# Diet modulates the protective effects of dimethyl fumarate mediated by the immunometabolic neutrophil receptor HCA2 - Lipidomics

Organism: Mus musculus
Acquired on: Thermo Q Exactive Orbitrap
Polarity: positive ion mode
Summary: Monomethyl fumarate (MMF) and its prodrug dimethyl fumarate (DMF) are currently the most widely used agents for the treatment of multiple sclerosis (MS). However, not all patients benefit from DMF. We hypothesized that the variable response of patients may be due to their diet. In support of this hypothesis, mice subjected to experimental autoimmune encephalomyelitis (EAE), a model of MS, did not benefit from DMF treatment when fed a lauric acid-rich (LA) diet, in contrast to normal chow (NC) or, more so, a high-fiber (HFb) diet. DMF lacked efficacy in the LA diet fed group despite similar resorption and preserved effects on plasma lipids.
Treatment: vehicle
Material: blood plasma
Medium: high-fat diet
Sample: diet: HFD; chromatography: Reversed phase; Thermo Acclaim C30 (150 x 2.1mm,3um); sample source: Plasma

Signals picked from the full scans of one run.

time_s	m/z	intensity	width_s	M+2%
1368	1173.058	4.3e5	9	-
1368	1271.095	3.0e5	12	-
1368	905.896	3.0e5	5	-
1370	1123.042	3.2e6	11	36
1370	1018.979	1.2e6	11	27
1370	1127.997	1.0e6	11	-
1370	1023.934	3.6e5	11	20
1370	988.969	2.6e5	17	-
1370	1135.041	2.3e5	14	-
1371	1044.995	9.6e5	16	31
1371	992.963	7.8e5	11	22
1371	1049.951	3.4e5	16	-
1373	962.953	4.8e5	11	28
1373	967.908	3.6e5	13	-
1375	316.188	4.6e5	707	-
1375	1059.011	3.2e5	16	-
1377	1111.043	1.3e6	10	35
1377	1085.027	8.7e5	12	29
1377	1115.998	4.6e5	10	35
1377	1399.321	3.5e5	10	63
1377	936.938	3.3e5	10	30
1377	941.893	3.2e5	10	-
1377	1089.983	3.0e5	11	26
1377	663.669	2.6e5	11	-
1377	1032.995	2.3e5	14	-
1379	1002.985	7.8e5	20	27
1379	1149.058	6.2e5	14	-
1379	903.746	6.1e5	88	-
1379	1007.939	5.3e5	17	27
1379	878.734	2.9e5	70	-
1379	1154.014	2.5e5	12	-
1381	1137.058	3.3e5	12	-
1382	1175.074	4.6e5	10	-
1382	1029.000	3.6e5	17	-
1382	703.700	3.4e5	12	-
1382	1033.954	2.4e5	10	-
1384	976.969	1.5e6	11	25
1384	981.924	1.2e6	11	22
1384	1077.983	2.9e5	12	22
1385	1125.058	3.7e6	10	33
1385	1130.013	1.3e6	10	37
1385	1073.027	8.2e5	12	28
1387	1099.043	2.4e6	10	31
1387	677.684	8.2e5	10	11
1387	1103.998	7.6e5	13	31
1389	950.953	9.6e5	10	23
1389	955.907	8.3e5	10	24
1389	1047.011	4.7e5	10	30
1390	1151.073	9.6e5	10	-
1390	1156.029	3.4e5	10	-
1392	1020.995	4.8e5	12	27
1394	1087.042	3.4e5	12	36
1396	1139.074	4.7e5	9	35
1397	1113.058	5.6e5	13	35
1399	1031.016	2.7e5	9	26
1399	1177.086	2.6e5	24	-
1403	1127.074	1.2e6	14	33
1403	1101.058	8.6e5	11	30
1403	880.749	3.0e5	110	-
1405	1005.000	4.0e5	11	27
1405	1009.955	3.6e5	11	25
1405	1106.014	3.3e5	11	28
1406	1153.089	9.9e5	11	36
1406	1132.029	5.0e5	14	34
1406	1158.044	4.7e5	11	35
1406	906.764	3.2e5	120	-
1409	983.937	2.6e5	9	22
1425	1155.105	3.9e5	14	35
1426	1129.089	3.4e5	10	38
1427	1181.120	3.0e5	11	34
1522	1501.421	3.2e5	11	79
1534	786.602	6.7e5	6	23
1534	810.602	3.5e5	6	-
1534	899.792	3.5e5	6	-
1534	896.770	2.6e5	6	-
1534	873.776	2.3e5	6	-
1554	1529.452	2.9e5	12	67
1839	786.602	3.0e5	6	21
1899	695.574	2.3e5	5	-
1961	900.802	3.1e5	5	-
1961	874.786	3.0e5	5	-
1961	898.787	2.6e5	5	-
2105	786.600	2.3e5	5	-
2156	580.585	3.5e5	405	-
2164	464.464	5.4e5	446	-
2164	608.616	2.9e5	416	-
2164	553.556	2.3e5	388	-
2173	520.527	2.7e5	388	-
2180	552.553	5.1e5	407	-
2180	492.496	5.0e5	441	-
2180	521.512	2.4e5	870	-
2192	636.647	2.3e5	403	-
2199	524.522	4.6e5	452	-
2203	920.839	1.1e6	8	-
2203	852.852	1.1e6	8	-
2203	702.861	1.1e6	8	-
2203	634.874	1.1e6	8	-
2203	988.826	1.0e6	8	-
2203	716.877	9.7e5	8	-
2203	784.864	9.7e5	8	-
